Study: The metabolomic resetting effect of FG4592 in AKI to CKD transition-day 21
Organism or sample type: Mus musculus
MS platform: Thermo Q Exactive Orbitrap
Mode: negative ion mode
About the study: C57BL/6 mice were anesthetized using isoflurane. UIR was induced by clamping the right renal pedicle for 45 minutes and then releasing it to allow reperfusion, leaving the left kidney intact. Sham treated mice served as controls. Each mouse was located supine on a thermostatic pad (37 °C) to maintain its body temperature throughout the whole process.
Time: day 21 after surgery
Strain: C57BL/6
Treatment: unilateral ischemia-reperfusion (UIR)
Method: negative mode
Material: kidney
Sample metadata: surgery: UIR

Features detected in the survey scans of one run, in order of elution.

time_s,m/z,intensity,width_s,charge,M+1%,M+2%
633,129.974,7.9e4,15,-,-,-
633,125.899,3.9e4,3,-,-,-
633,403.190,1.1e5,4,1,22,-
633,102.955,5.2e4,19,-,-,-
633,362.077,4.2e4,2,-,-,-
634,136.998,3.4e5,5,1,7,-
634,126.904,1.7e5,81,-,-,-
634,397.260,4.2e4,20,-,-,-
634,327.076,3.9e4,3,-,-,-
634,135.893,4.9e5,9,-,-,-
634,151.025,3.3e5,171,1,4,-
634,121.998,2.1e5,115,-,-,-
634,125.899,3.9e4,11,-,-,-
634,182.093,3.5e4,6,-,-,-
634,394.227,3.3e4,9,-,-,-
635,360.186,7.9e4,5,1,28,-
635,160.934,3.5e4,23,-,-,-
636,87.007,4.1e5,16,-,-,-
637,294.064,5.0e5,6,1,11,8
637,124.039,3.7e5,8,-,-,-
637,239.096,1.5e5,5,-,-,-
637,383.212,7.9e4,6,-,-,-
637,345.061,6.6e4,7,-,-,-
637,269.041,6.1e4,5,-,-,-
638,441.161,5.6e5,5,1,18,-
638,122.023,4.6e5,10,-,-,-
638,497.138,3.6e5,5,1,29,14
638,136.998,3.4e5,11,-,-,-
638,383.051,2.3e5,5,1,14,-
638,309.011,1.5e5,5,-,-,-
638,167.836,1.4e5,6,-,-,-
638,195.810,1.3e5,4,-,-,-
638,169.833,1.3e5,6,-,-,-
638,199.804,8.6e4,3,-,-,-
638,561.311,8.1e4,5,-,-,-
638,528.973,6.6e4,4,-,-,-
638,349.003,6.4e4,5,-,-,-
638,551.203,5.2e4,5,-,-,-
638,238.913,4.0e4,16,-,-,-
638,413.048,3.7e4,4,-,-,-
638,213.879,3.6e4,11,-,-,-
638,575.114,3.4e4,3,-,-,-
638,277.073,3.5e5,6,1,11,-
638,118.050,3.1e5,10,-,-,-
638,267.044,2.0e5,6,-,-,-
638,125.928,1.8e5,34,-,-,-
638,197.807,1.6e5,4,-,-,-
638,419.179,1.6e5,3,-,-,-
638,142.924,1.3e5,5,-,-,-
638,153.867,1.3e5,5,-,-,-
638,216.853,9.3e4,4,-,-,-
638,484.187,8.7e4,5,-,-,-
638,155.864,7.0e4,6,-,-,-
638,96.958,6.0e4,6,-,-,-
638,88.002,5.3e4,183,-,-,-
638,112.039,4.3e4,11,-,-,-
639,87.007,4.0e5,7,-,-,-
639,562.934,1.7e5,4,-,-,-
639,564.932,1.4e5,3,-,-,-
639,230.122,5.3e4,4,-,-,-
640,115.919,3.2e5,8,-,-,-
640,397.227,1.7e5,10,-,-,-
640,415.837,1.0e5,4,-,-,-
640,417.834,9.0e4,4,-,-,-
640,115.013,5.5e4,4,-,-,-
640,413.840,5.2e4,3,-,-,-
641,161.044,6.9e5,69,-,-,-
641,135.893,4.5e5,7,-,-,-
641,177.902,8.9e4,74,-,-,-
641,196.984,5.5e4,24,-,-,-
641,390.815,5.0e4,3,-,-,-
641,285.135,3.8e4,7,-,-,-
641,598.248,3.7e4,5,2,116,-
641,134.046,6.6e5,18,-,-,-
641,251.096,1.6e5,5,-,-,-
642,275.097,1.3e5,6,-,-,-
642,273.884,5.9e4,41,-,-,-
642,132.029,3.5e4,20,-,-,-
642,310.990,3.3e4,9,-,-,-
643,148.043,4.8e5,29,-,-,-
643,137.023,3.4e5,14,-,-,-
643,115.919,3.3e5,6,-,-,-
643,221.086,1.5e5,4,-,-,-
643,259.192,4.9e4,7,-,-,-
643,353.201,4.1e4,4,-,-,-
644,226.966,3.3e4,39,-,-,-
645,201.906,5.6e4,17,-,-,-
646,87.007,3.9e5,10,-,-,-
646,329.115,1.5e5,4,1,20,-
646,395.212,6.3e4,3,-,-,-
646,125.899,4.8e4,7,-,-,-
646,371.208,3.4e5,4,1,21,-
646,318.063,6.5e4,4,-,-,-
646,301.073,3.3e4,3,-,-,-
647,136.998,3.5e5,6,-,-,-
647,124.039,3.5e5,7,1,9,-
647,137.023,3.2e5,4,-,-,-
647,131.034,3.0e5,25,-,-,-
647,315.161,5.8e4,12,-,-,-
647,212.999,5.4e4,99,-,-,-
